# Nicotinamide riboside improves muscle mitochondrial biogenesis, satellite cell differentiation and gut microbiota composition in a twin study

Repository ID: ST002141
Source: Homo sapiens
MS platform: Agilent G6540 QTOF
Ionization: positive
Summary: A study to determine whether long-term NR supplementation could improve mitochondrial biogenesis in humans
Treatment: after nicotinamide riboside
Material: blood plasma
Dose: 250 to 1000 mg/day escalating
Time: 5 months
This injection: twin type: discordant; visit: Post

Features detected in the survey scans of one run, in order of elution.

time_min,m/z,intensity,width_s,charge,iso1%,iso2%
0.25,214.179,6.9e2,12,-,-,-
0.25,364.307,5.4e2,5,-,-,-
0.25,352.323,5.2e2,10,-,-,-
0.26,152.117,5.5e2,12,-,-,-
0.26,209.199,4.0e2,7,-,-,-
0.26,356.317,3.7e2,9,-,-,-
0.27,272.231,7.2e2,6,-,-,-
0.28,111.055,6.1e2,3,-,-,-
0.28,218.075,5.9e2,6,-,-,-
0.28,147.983,5.9e2,9,-,-,-
0.28,262.256,5.5e2,6,-,-,-
0.29,216.158,4.2e2,8,-,-,-
0.29,176.141,3.9e2,6,-,-,-
0.29,256.174,3.9e2,9,-,-,-
0.30,133.077,5.9e2,11,-,-,-
0.30,199.180,4.9e2,10,-,-,-
0.30,255.205,4.8e2,4,-,-,-
0.30,466.372,4.2e2,16,-,-,-
0.30,349.294,4.1e2,10,-,-,-
0.31,440.378,6.2e2,7,-,-,-
0.31,167.154,6.1e2,14,-,-,-
0.31,230.176,6.0e2,9,-,-,-
0.31,453.343,4.5e2,7,-,-,-
0.31,197.129,4.0e2,9,-,-,-
0.31,454.369,3.8e2,6,-,-,-
0.32,228.230,4.5e2,9,-,-,-
0.32,298.046,4.5e2,17,-,-,-
0.32,169.086,4.2e2,7,-,-,-
0.33,126.110,5.0e2,12,-,-,-
0.33,364.142,4.7e2,9,-,-,-
0.33,142.098,4.3e2,8,-,-,-
0.33,149.023,3.9e2,12,-,-,-
0.34,469.391,1.1e3,7,-,-,-
0.34,322.284,1.0e3,11,-,-,-
0.34,170.128,5.3e2,7,-,-,-
0.34,224.176,4.3e2,11,-,-,-
0.34,325.204,4.2e2,7,-,-,-
0.34,131.081,3.8e2,8,-,-,-
0.35,164.143,5.3e2,4,-,-,-
0.35,141.100,4.7e2,6,-,-,-
0.35,178.123,4.6e2,4,-,-,-
0.35,396.359,4.6e2,5,-,-,-
0.35,680.511,3.8e2,9,-,-,-
0.35,182.985,3.8e2,4,-,-,-
0.36,256.262,9.3e2,7,-,-,-
0.36,272.235,6.9e2,6,-,-,-
0.36,209.161,5.6e2,7,-,-,-
0.36,152.101,4.7e2,6,-,-,-
0.36,208.131,4.3e2,7,-,-,-
0.36,147.056,4.1e2,4,-,-,-
0.37,239.082,9.5e2,18,-,-,-
0.37,211.143,4.4e2,5,-,-,-
0.37,112.039,3.7e2,19,-,-,-
0.39,337.328,6.7e2,9,-,-,-
0.39,498.402,5.0e2,3,-,-,-
0.39,394.315,4.4e2,7,-,-,-
0.39,313.328,3.8e2,6,-,-,-
0.40,469.396,8.3e2,7,-,-,-
0.40,351.330,7.5e2,10,-,-,-
0.40,300.203,6.6e2,16,-,-,-
0.40,181.171,5.0e2,7,-,-,-
0.40,235.135,4.6e2,9,-,-,-
0.40,89.059,4.0e2,5,-,-,-
0.41,111.091,5.6e2,12,-,-,-
0.41,138.102,4.9e2,4,-,-,-
0.42,644.498,7.1e2,4,-,-,-
0.43,501.399,2.3e3,4,-,-,-
0.43,631.474,2.3e3,4,-,-,-
0.43,529.427,2.2e3,5,-,-,-
0.44,391.284,1.4e3,13,-,-,-
0.45,754.403,2.0e3,2,-,-,-
0.45,437.362,2.0e3,2,-,-,-
0.45,312.325,1.6e3,16,-,-,-
0.46,631.438,2.4e3,2,-,-,-
0.46,81.070,2.3e3,2,-,-,-
0.46,572.442,2.2e3,3,-,-,-
0.46,453.396,2.1e3,5,-,-,-
0.46,212.170,2.1e3,5,-,-,-
0.46,251.200,1.9e3,3,-,-,-
0.46,660.371,1.6e3,2,-,-,-
0.46,230.175,1.3e3,5,-,-,-
0.47,503.410,2.3e3,2,-,-,-
0.47,463.341,1.9e3,2,-,-,-
0.47,408.223,1.7e3,3,-,-,-
0.47,253.216,1.7e3,4,-,-,-
0.47,600.320,1.7e3,2,-,-,-
0.47,391.343,1.4e3,8,-,-,-
0.47,542.289,1.2e3,4,-,-,-
0.47,59.060,1.0e3,6,-,-,-
0.48,201.055,2.0e3,2,-,-,-
0.49,150.127,2.2e3,4,-,-,-
0.49,644.495,2.2e3,3,-,-,-
0.49,433.329,2.2e3,6,-,-,-
0.49,688.519,1.4e3,6,-,-,-
0.49,117.092,1.4e3,5,-,-,-
0.50,378.212,2.2e3,2,-,-,-
0.50,139.123,1.9e3,11,-,-,-
0.50,810.411,1.5e3,3,-,-,-
0.50,322.285,1.0e3,12,-,-,-
0.50,580.298,8.4e2,4,-,-,-
0.51,578.281,2.1e3,2,-,-,-
0.51,882.435,2.1e3,5,-,-,-
0.51,276.196,1.7e3,12,-,-,-
0.51,186.149,1.0e3,4,-,-,-
0.52,172.133,2.4e3,2,-,-,-
0.52,268.173,2.0e3,2,-,-,-
0.52,638.337,1.9e3,4,-,-,-
0.52,940.474,1.8e3,3,-,-,-
0.52,206.190,1.6e3,4,-,-,-
0.52,1012.495,1.5e3,4,-,-,-
0.52,494.262,1.4e3,4,-,-,-
0.52,389.268,1.3e3,2,-,-,-
0.52,838.410,1.3e3,2,-,-,-
0.52,766.386,1.1e3,3,-,-,-
0.52,243.135,8.1e2,9,-,-,-
0.53,530.281,2.1e3,5,-,-,-
0.53,666.335,2.0e3,4,-,-,-
0.53,284.331,1.9e3,2,-,-,-
0.53,840.420,1.8e3,3,1,42,-
0.53,768.400,1.6e3,4,-,-,-
0.53,1070.537,1.4e3,3,-,-,-
0.53,143.116,1.3e3,4,-,-,-
0.53,1056.521,1.1e3,4,1,75,-
0.53,513.272,1.1e3,4,-,-,-
0.53,753.378,1.0e3,7,-,-,-
0.53,1186.586,8.2e2,5,-,-,-
0.53,924.447,7.3e2,3,-,-,-
0.53,824.405,6.7e2,3,-,-,-
0.53,868.427,5.5e2,7,-,-,-
0.54,301.119,2.3e3,4,-,-,-
0.54,898.462,2.2e3,3,-,-,-
0.54,884.447,2.1e3,4,-,-,-
0.54,111.117,2.0e3,3,-,-,-
0.54,405.159,2.0e3,2,-,-,-
0.54,796.397,1.8e3,5,1,51,-
0.54,559.275,1.7e3,2,-,-,-
0.54,468.440,1.7e3,2,-,-,-
0.54,691.354,1.6e3,4,-,-,-
0.54,128.107,1.5e3,2,-,-,-
0.54,754.384,1.5e3,5,-,-,-
0.54,883.440,1.3e3,5,-,-,-
0.54,1200.596,1.2e3,3,1,74,-
0.54,510.254,1.2e3,2,-,-,-
0.54,896.449,1.2e3,2,1,63,-
0.54,199.131,1.2e3,9,-,-,-
0.54,678.333,1.1e3,7,-,-,-
0.54,968.474,1.1e3,2,-,-,-
0.54,733.372,1.0e3,4,-,-,-
0.54,1142.561,9.9e2,4,-,-,-
0.54,429.304,9.7e2,4,-,-,-
0.54,240.196,8.1e2,3,-,-,-
0.54,224.127,7.5e2,3,-,-,-
0.54,117.101,7.3e2,9,-,-,-
0.54,711.363,7.0e2,2,-,-,-
0.54,565.566,6.6e2,10,-,-,-
0.54,319.131,6.4e2,5,-,-,-
0.55,205.098,1.8e3,2,-,-,-
0.55,926.458,1.7e3,5,-,-,-
0.55,226.159,1.7e3,9,-,-,-
0.55,148.112,1.7e3,4,-,-,-
0.55,1014.508,1.6e3,5,-,-,-
0.55,970.482,1.5e3,4,-,-,-
0.55,210.166,1.4e3,4,-,-,-
0.55,168.102,1.3e3,3,-,-,-
0.55,826.409,1.2e3,4,-,-,-
0.55,257.223,1.1e3,3,-,-,-
0.55,825.414,9.7e2,4,-,-,-
0.55,337.143,9.6e2,6,-,-,-
0.55,854.432,9.3e2,4,-,-,-
0.55,340.194,9.2e2,7,-,-,-
0.55,821.417,9.1e2,2,-,-,-
0.55,798.406,9.0e2,6,-,-,-
0.55,819.409,8.8e2,4,-,-,-
0.55,1013.501,8.6e2,5,-,-,-
0.55,422.345,7.6e2,6,-,-,-
0.55,351.328,7.2e2,7,-,-,-
0.56,607.297,1.8e3,2,-,-,-
0.56,1158.588,1.5e3,3,-,-,-
0.56,712.347,1.4e3,2,-,-,-
0.56,856.449,1.3e3,3,-,-,-
0.56,1100.547,1.3e3,3,-,-,-
0.56,1026.513,1.2e3,3,-,-,-
0.56,677.306,1.1e3,4,-,-,-
0.56,170.118,1.1e3,3,-,-,-
0.56,351.218,8.2e2,4,-,-,-
0.56,1156.576,7.9e2,3,-,-,-
0.56,239.080,7.9e2,4,-,-,-
0.56,956.473,7.7e2,9,-,-,-
0.56,839.418,7.5e2,5,-,-,-
0.57,212.144,2.2e3,12,-,-,-
0.57,986.510,1.4e3,3,-,-,-
0.57,162.128,1.3e3,10,-,-,-
0.57,1288.647,1.2e3,2,1,63,-
0.57,1144.574,9.2e2,6,1,91,-
0.57,378.326,7.7e2,6,-,-,-
0.57,642.332,7.6e2,3,-,-,-
0.57,346.130,7.6e2,5,-,-,-
0.57,234.222,7.3e2,8,-,-,-
0.57,984.493,6.5e2,3,-,-,-
0.57,326.184,6.3e2,4,-,-,-
0.57,1272.623,5.1e2,7,-,-,-
0.58,1116.576,9.1e2,2,-,-,-
0.58,772.396,8.3e2,2,-,-,-
0.58,1274.633,8.1e2,4,-,-,-
0.58,1230.606,6.6e2,3,-,-,-
0.58,899.456,6.3e2,4,-,-,-
0.58,770.384,6.0e2,3,-,-,-
0.58,928.473,5.9e2,7,-,-,-
0.58,1058.533,5.4e2,5,-,-,-
0.59,316.322,7.8e2,9,-,-,-
0.59,309.295,7.7e2,6,-,-,-
0.59,406.202,7.3e2,7,-,-,-
0.60,158.118,1.4e3,6,-,-,-
0.60,451.425,1.2e3,4,-,-,-
0.60,571.460,1.1e3,14,-,-,-
0.60,243.288,9.8e2,12,-,-,-
0.60,122.055,6.9e2,4,-,-,-
0.60,1418.715,6.4e2,2,-,-,-
0.61,140.107,1.7e3,2,-,-,-
0.61,155.118,1.0e3,4,-,-,-
0.61,442.260,7.8e2,3,-,-,-
0.61,109.077,7.5e2,4,-,-,-
0.61,176.143,7.0e2,8,-,-,-
0.61,1143.563,6.9e2,6,-,-,-
0.61,538.539,6.7e2,6,-,-,-
0.61,330.192,6.6e2,2,-,-,-
0.61,385.350,6.5e2,5,-,-,-
0.61,372.347,5.7e2,5,-,-,-
0.61,900.446,4.6e2,4,-,-,-
0.62,430.380,1.7e3,2,-,-,-
0.62,182.190,1.7e3,2,-,-,-
0.62,129.102,1.0e3,7,-,-,-
0.62,242.221,8.2e2,6,-,-,-
0.62,289.294,5.5e2,5,-,-,-
0.62,209.164,5.5e2,4,-,-,-
0.62,237.233,5.3e2,4,-,-,-
0.63,647.235,1.2e3,4,-,-,-
0.63,182.154,8.8e2,3,-,-,-
0.63,195.184,8.1e2,5,-,-,-
0.63,708.499,6.8e2,4,-,-,-
0.63,141.103,6.5e2,6,-,-,-
0.63,125.091,6.0e2,5,-,-,-
0.63,157.134,5.6e2,4,-,-,-
0.64,154.086,1.3e3,4,-,-,-
0.64,123.116,1.2e3,2,-,-,-
0.64,206.083,3.9e2,3,-,-,-
0.65,900.682,1.7e3,2,-,-,-
0.65,902.698,1.6e3,2,-,-,-
0.65,178.159,1.5e3,12,-,-,-
0.65,168.103,1.2e3,3,-,-,-
0.65,409.373,7.8e2,4,-,-,-
0.66,688.516,5.3e2,4,-,-,-
0.68,310.181,2.3e3,4,-,-,-
0.68,738.542,7.2e2,4,1,56,-
0.68,124.049,6.4e2,2,-,-,-
0.69,740.559,2.3e3,2,-,-,-
0.69,166.063,1.5e3,4,-,-,-
0.71,239.150,1.2e3,16,-,-,-
0.71,388.253,1.1e3,5,-,-,-
0.71,476.305,8.9e2,5,-,-,-
0.72,260.165,1.6e3,2,-,-,-
0.72,123.055,9.0e2,6,-,-,-
0.72,89.060,8.3e2,6,-,-,-
0.72,1582.144,6.0e2,3,-,-,-
0.73,799.571,2.3e3,2,-,-,-
0.73,797.531,2.0e3,8,-,-,-
0.73,1511.111,1.8e3,4,-,-,-
0.73,1368.842,1.3e3,2,-,-,-
0.73,1482.085,1.3e3,3,-,-,-
0.73,826.592,1.1e3,2,-,-,-
0.73,143.118,1.1e3,20,-,-,-
0.73,825.574,8.2e2,9,-,-,-
0.73,292.206,7.6e2,7,-,-,-
0.74,802.592,1.7e3,4,1,55,-
0.74,1484.096,1.4e3,2,1,44,-
0.74,1551.128,1.4e3,2,-,-,-
0.74,300.202,1.2e3,4,-,-,-
0.74,729.555,8.7e2,3,-,-,-
0.74,195.187,5.4e2,5,-,-,-
0.74,845.530,4.5e2,8,-,-,-
0.75,1522.099,2.1e3,2,1,85,-
0.75,599.391,2.0e3,4,-,-,-
0.75,139.123,2.0e3,9,-,-,-
0.75,515.413,1.7e3,13,-,-,-
0.75,821.529,6.9e2,7,-,-,-
0.75,175.097,6.4e2,10,-,-,-
0.75,659.512,5.1e2,14,-,-,-
0.75,156.111,4.9e2,8,-,-,-
0.75,142.096,4.6e2,3,-,-,-
0.76,700.526,1.8e3,2,1,44,-
0.76,123.116,1.5e3,3,-,-,-
0.76,226.180,1.5e3,16,-,-,-
0.76,207.051,1.4e3,3,-,-,-
0.76,702.536,9.8e2,6,-,-,-
0.76,1498.081,9.3e2,4,1,64,-
0.76,354.264,8.5e2,6,-,-,-
0.76,223.218,4.4e2,5,-,-,-
0.77,412.306,2.0e3,3,-,-,-
0.77,478.299,1.7e3,3,1,37,-
0.77,213.099,1.5e3,6,-,-,-
0.77,738.507,1.3e3,2,-,-,-
0.77,481.185,9.4e2,4,-,-,-
0.77,312.158,9.0e2,11,-,-,-
0.77,513.419,8.7e2,7,-,-,-
0.77,207.092,7.6e2,3,-,-,-
0.77,257.221,7.0e2,18,-,-,-
0.77,846.534,6.5e2,10,-,-,-
0.77,193.143,6.2e2,5,-,-,-
0.77,688.520,5.5e2,19,-,-,-
0.77,111.092,5.0e2,5,-,-,-
0.77,585.475,4.6e2,13,-,-,-
0.77,228.231,4.6e2,9,-,-,-
0.78,384.347,1.7e3,18,1,30,-
0.78,664.457,1.4e3,19,-,-,-
0.78,820.525,1.2e3,12,-,-,-
0.78,799.547,9.3e2,6,-,-,-
0.78,168.066,8.9e2,4,-,-,-
0.78,122.054,8.1e2,16,-,-,-
0.78,565.566,6.8e2,18,-,-,-
0.79,164.074,2.2e3,2,-,-,-
0.79,139.051,1.6e3,3,-,-,-
0.79,308.295,1.6e3,12,-,-,-
0.79,364.342,1.6e3,19,-,-,-
0.79,199.127,9.0e2,5,-,-,-
0.79,154.158,5.9e2,4,-,-,-
0.79,440.375,5.8e2,6,-,-,-
0.80,532.439,1.7e3,12,-,-,-
0.80,312.325,1.3e3,20,-,-,-
0.80,441.788,1.0e3,3,-,-,-
0.81,332.264,1.2e3,5,-,-,-
0.81,342.207,1.2e3,2,-,-,-
0.81,203.063,1.0e3,13,-,-,-
0.81,285.297,9.1e2,6,-,-,-
0.81,364.248,8.7e2,3,-,-,-
0.81,243.135,7.1e2,10,-,-,-
0.81,710.205,6.6e2,4,-,-,-
0.81,200.166,6.4e2,5,-,-,-
0.81,665.463,4.6e2,4,-,-,-
0.81,126.065,4.5e2,4,-,-,-
0.81,354.336,4.4e2,5,-,-,-
0.81,237.232,4.4e2,12,-,-,-
0.81,708.498,4.2e2,6,-,-,-
0.82,257.176,1.7e3,4,-,-,-
0.82,266.223,1.2e3,4,-,-,-
0.83,128.071,1.4e3,4,-,-,-
0.83,425.366,1.1e3,18,-,-,-
0.83,207.079,9.8e2,4,-,-,-
0.83,148.112,9.8e2,7,-,-,-
0.83,162.128,8.1e2,20,-,-,-
0.83,470.383,7.5e2,4,-,-,-
0.83,516.418,7.2e2,11,-,-,-
0.83,557.444,7.2e2,19,-,-,-
0.84,288.290,2.1e3,10,1,21,-
0.84,244.192,1.7e3,18,-,-,-
0.84,584.473,1.2e3,43,-,-,-
0.84,716.349,9.0e2,4,-,-,-
0.84,170.154,8.3e2,9,-,-,-
0.84,340.353,7.0e2,4,-,-,-
0.84,538.538,6.8e2,18,-,-,-
0.84,171.149,4.5e2,8,-,-,-
0.85,633.255,2.0e3,5,1,36,-
0.85,249.134,1.7e3,2,-,-,-
0.85,214.181,6.1e2,12,-,-,-
0.85,408.332,5.4e2,5,-,-,-
0.86,172.134,2.3e3,4,-,-,-
0.86,466.353,1.4e3,4,-,-,-
0.86,384.275,1.2e3,5,-,-,-
0.86,199.132,9.6e2,8,-,-,-
0.86,409.371,9.1e2,16,-,-,-
0.86,195.185,8.2e2,6,-,-,-
0.86,791.583,7.7e2,7,-,-,-
0.86,333.300,7.6e2,12,-,-,-
0.86,255.161,6.8e2,4,-,-,-
0.86,378.326,6.0e2,12,-,-,-
0.86,182.154,6.0e2,5,-,-,-
0.86,211.143,5.6e2,7,-,-,-
0.86,665.458,4.6e2,11,-,-,-
0.86,372.275,4.5e2,10,-,-,-
0.87,350.326,2.4e3,19,-,-,-
0.87,242.222,7.4e2,10,-,-,-
0.87,195.148,7.3e2,13,-,-,-
0.87,720.343,7.0e2,4,-,-,-
0.87,533.443,6.9e2,16,-,-,-
0.87,109.076,6.0e2,14,-,-,-
0.87,213.196,5.8e2,23,-,-,-
0.87,257.224,5.1e2,8,-,-,-
0.87,210.160,4.9e2,4,-,-,-
0.87,924.020,4.6e2,7,-,-,-
0.87,710.210,4.5e2,5,-,-,-
0.88,444.369,2.0e3,4,1,33,-
0.88,227.175,1.6e3,6,-,-,-
0.88,138.092,1.3e3,3,-,-,-
0.88,262.253,7.9e2,8,-,-,-
0.88,391.285,7.3e2,10,-,-,-
0.88,464.337,6.3e2,2,-,-,-
0.88,234.222,6.0e2,16,-,-,-
0.88,707.490,5.2e2,7,-,-,-
0.88,59.060,4.3e2,9,-,-,-
0.88,440.383,4.3e2,6,-,-,-
0.89,181.133,1.0e3,15,-,-,-
